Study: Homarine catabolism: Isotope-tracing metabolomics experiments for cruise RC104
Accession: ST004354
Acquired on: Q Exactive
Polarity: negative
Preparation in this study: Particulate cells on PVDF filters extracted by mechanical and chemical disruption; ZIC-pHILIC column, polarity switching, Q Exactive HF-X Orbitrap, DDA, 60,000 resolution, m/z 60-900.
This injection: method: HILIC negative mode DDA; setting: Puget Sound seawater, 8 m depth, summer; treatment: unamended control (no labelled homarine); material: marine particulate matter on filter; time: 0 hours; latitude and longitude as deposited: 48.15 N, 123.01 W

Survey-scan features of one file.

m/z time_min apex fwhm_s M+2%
61.9870 22.08 7.1e5 19 -
61.0005 22.10 1.3e5 8 -
214.0809 22.16 1.3e5 10 -
92.0241 22.20 3.5e5 43 -
61.0007 22.24 1.3e5 16 -
214.0808 22.24 1.2e5 8 -
61.9870 22.34 6.7e5 22 -
61.0006 22.41 1.2e5 5 -
61.9870 22.56 6.5e5 12 -
61.0006 22.56 1.4e5 18 -
61.1149 22.56 9.7e4 6 -
214.0807 22.58 1.2e5 14 -
145.0508 22.67 3.5e5 58 -
61.1150 22.73 1.0e5 8 -
61.9870 22.80 6.6e5 12 -
214.0799 22.80 1.3e5 22 -
94.9917 22.89 6.6e5 274 -
61.9870 22.96 5.8e5 10 -
190.9741 23.04 1.5e5 494 -
214.0805 23.10 1.1e5 30 -
76.9900 23.13 3.1e5 491 -
61.0008 23.13 1.4e5 17 -
65.0132 23.15 4.4e5 17 -
134.9807 23.15 1.6e5 503 -
206.9517 23.15 1.1e5 493 -
107.0238 23.17 5.4e5 17 -
148.9608 23.21 3.0e5 508 16
90.9700 23.30 1.8e6 534 -
133.9839 23.30 1.4e5 506 -
61.1150 23.32 1.1e5 7 -
74.9925 23.34 2.1e6 528 -
132.9831 23.34 6.4e5 490 -
61.9870 23.38 6.6e5 23 -
107.0238 23.41 7.4e5 15 -
61.0008 23.41 1.7e5 18 -
61.1150 23.41 1.2e5 9 -
131.0351 23.50 3.4e5 31 -
61.0167 23.50 1.4e5 6 -
152.0455 23.52 3.2e5 19 -
61.1149 23.52 1.3e5 5 -
97.0394 23.61 6.1e5 20 -
65.9972 23.61 5.4e5 21 -
74.0234 23.63 4.9e5 19 -
61.1150 23.66 1.4e5 8 -
61.0166 23.70 1.5e5 5 -
96.9588 23.75 2.5e5 8 -
107.0238 23.77 1.4e6 22 -
74.0234 23.77 6.7e5 8 -
100.0027 23.77 3.1e5 21 -
61.0008 23.77 1.6e5 7 -
61.0167 23.77 1.5e5 6 -
61.1150 23.77 1.3e5 6 -
167.0452 23.78 1.2e5 23 -
186.0777 23.81 1.0e5 63 -
61.1150 23.86 1.9e5 4 -
97.0394 23.88 8.8e5 16 -
140.9645 23.91 7.8e5 32 17
162.0299 23.93 1.5e5 32 -
181.9581 23.95 1.4e5 37 -
153.0295 23.96 2.0e5 30 -
156.9421 23.98 4.1e5 33 -
61.1150 24.02 2.6e5 13 -
150.0298 24.03 4.7e5 35 -
222.9144 24.03 2.9e5 35 -
74.0234 24.05 1.3e6 20 -
61.0005 24.05 3.4e5 9 -
123.0188 24.08 7.2e5 38 -
131.0351 24.08 4.1e5 39 -
61.0169 24.10 2.1e5 6 -
182.9548 24.11 1.6e5 37 -
137.0345 24.13 1.1e6 31 -
150.0299 24.13 6.0e5 18 -
135.0188 24.13 3.8e5 31 -
153.0295 24.13 2.8e5 13 -
176.0456 24.13 2.6e5 37 -
162.0299 24.13 2.1e5 23 -
106.0155 24.13 1.0e5 6 -
61.0360 24.13 9.8e4 26 -
61.0167 24.14 1.9e5 17 -
65.9972 24.18 1.4e6 44 -
96.0078 24.18 1.4e6 22 -
69.0081 24.18 1.0e6 20 -
232.0835 24.18 9.8e4 67 -
106.0158 24.21 1.1e5 12 -
213.0736 24.22 1.3e5 31 -
458.8583 24.22 1.0e5 20 -
61.1150 24.24 2.6e5 4 -
248.9270 24.24 1.3e5 31 -
85.0282 24.24 1.1e5 34 -
247.9303 24.26 1.1e5 30 -
378.8733 24.28 1.4e5 36 -
61.0361 24.30 1.5e5 16 -
61.0150 24.31 1.6e5 14 -
118.0035 24.31 1.3e5 37 -
217.0725 24.31 1.3e5 44 -
141.0004 24.32 1.0e5 75 -
357.3857 24.34 1.3e5 23 -
108.0272 24.34 1.2e5 31 -
176.0569 24.34 1.2e5 25 -
131.0448 24.34 1.1e5 27 -
304.4033 24.34 1.1e5 16 -
61.0167 24.36 2.6e5 10 -
93.0275 24.36 9.9e4 44 -
420.8768 24.38 1.3e5 9 -
674.7969 24.40 1.1e5 13 -
183.0403 24.40 1.0e5 29 -
410.3678 24.40 9.7e4 25 -
202.9519 24.41 1.2e6 17 -
61.9882 24.41 1.2e5 21 -
200.0571 24.41 1.1e5 33 -
198.0513 24.44 1.3e5 22 -
61.0007 24.45 4.8e5 6 -
61.1151 24.45 3.2e5 15 -
158.9554 24.45 1.1e5 10 -
284.4069 24.45 1.0e5 9 -
548.8167 24.47 2.2e5 32 -
106.0158 24.49 1.3e5 9 -
153.0408 24.50 1.1e5 12 -
103.0024 24.50 1.0e5 8 -
151.0139 24.50 1.0e5 31 -
197.0673 24.50 9.8e4 8 -
613.2977 24.51 1.8e5 29 -
557.8409 24.51 1.3e5 16 -
100.9979 24.53 8.1e5 7 -
357.8834 24.53 1.3e5 12 -
172.0507 24.53 1.3e5 35 -
93.0445 24.53 1.2e5 21 -
138.0379 24.53 1.2e5 6 -
206.0677 24.53 1.1e5 31 -
322.3933 24.53 1.1e5 14 -
82.0285 24.54 1.4e6 73 -
123.0188 24.54 9.1e5 21 -
164.0456 24.54 7.3e5 77 -
150.0299 24.54 6.1e5 19 -
442.8525 24.54 3.9e5 16 -
131.0351 24.54 3.9e5 35 -
176.0457 24.54 3.0e5 34 -
610.8233 24.54 1.7e5 15 -
758.7529 24.54 1.7e5 29 -
560.8158 24.54 1.6e5 9 -
643.7962 24.54 1.4e5 33 -
515.8500 24.54 1.4e5 34 -
214.0731 24.54 1.3e5 15 -
119.0351 24.54 1.2e5 37 -
685.7891 24.54 1.1e5 25 -
140.9770 24.55 1.0e6 41 -
409.8668 24.55 4.3e5 52 -
348.8877 24.55 3.2e5 37 -
80.0003 24.55 1.9e5 10 -
135.0382 24.55 1.3e5 48 -
767.4146 24.55 1.1e5 7 -
219.0883 24.55 9.8e4 27 -
549.3183 24.55 9.7e4 17 -
312.9141 24.57 6.1e5 30 -
579.8100 24.57 5.4e5 29 -
590.8144 24.57 4.5e5 34 -
738.7563 24.57 4.5e5 19 -
537.8323 24.57 2.4e5 18 -
546.8500 24.57 1.6e5 18 -
769.7698 24.57 1.2e5 5 -
686.2766 24.57 1.0e5 22 -
61.9954 24.59 4.2e6 4 -
462.8490 24.59 2.9e5 42 -
336.8947 24.59 2.6e5 19 -
402.8832 24.59 2.3e5 28 -
213.0737 24.59 1.5e5 17 -
771.7425 24.60 3.3e5 24 -
825.7281 24.60 2.1e5 28 -
694.8056 24.60 1.3e5 21 -
632.8062 24.60 1.1e5 9 -
754.0825 24.60 1.1e5 10 -
389.8769 24.62 5.6e5 38 -
142.0611 24.62 1.3e5 15 -
325.9036 24.62 1.2e5 18 -
99.0075 24.62 1.1e5 18 -
877.7069 24.64 1.4e5 26 -
134.9719 24.64 1.0e5 7 -
378.8858 24.66 6.9e5 37 -
685.7739 24.66 5.0e5 27 -
568.8321 24.66 3.3e5 27 -
560.3157 24.66 1.7e5 17 -
683.4389 24.66 1.4e5 30 -
716.7869 24.66 1.4e5 15 -
580.3126 24.66 1.2e5 29 -
168.9720 24.66 9.9e4 20 -
718.7607 24.67 1.2e6 30 -
314.8999 24.67 1.1e6 29 -
462.8683 24.67 2.7e5 26 -
674.7960 24.67 1.8e5 8 -
128.9794 24.67 1.8e5 25 -
749.7606 24.67 1.6e5 19 -
621.7949 24.67 1.2e5 36 -
142.0400 24.67 1.1e5 49 -
559.8140 24.69 1.0e6 28 -
348.3873 24.69 9.4e5 27 -
526.8282 24.69 4.7e5 22 -
410.3680 24.69 1.7e5 15 -
495.8418 24.69 1.5e5 10 -
112.0221 24.69 9.9e4 9 -
347.8856 24.71 7.8e6 38 -
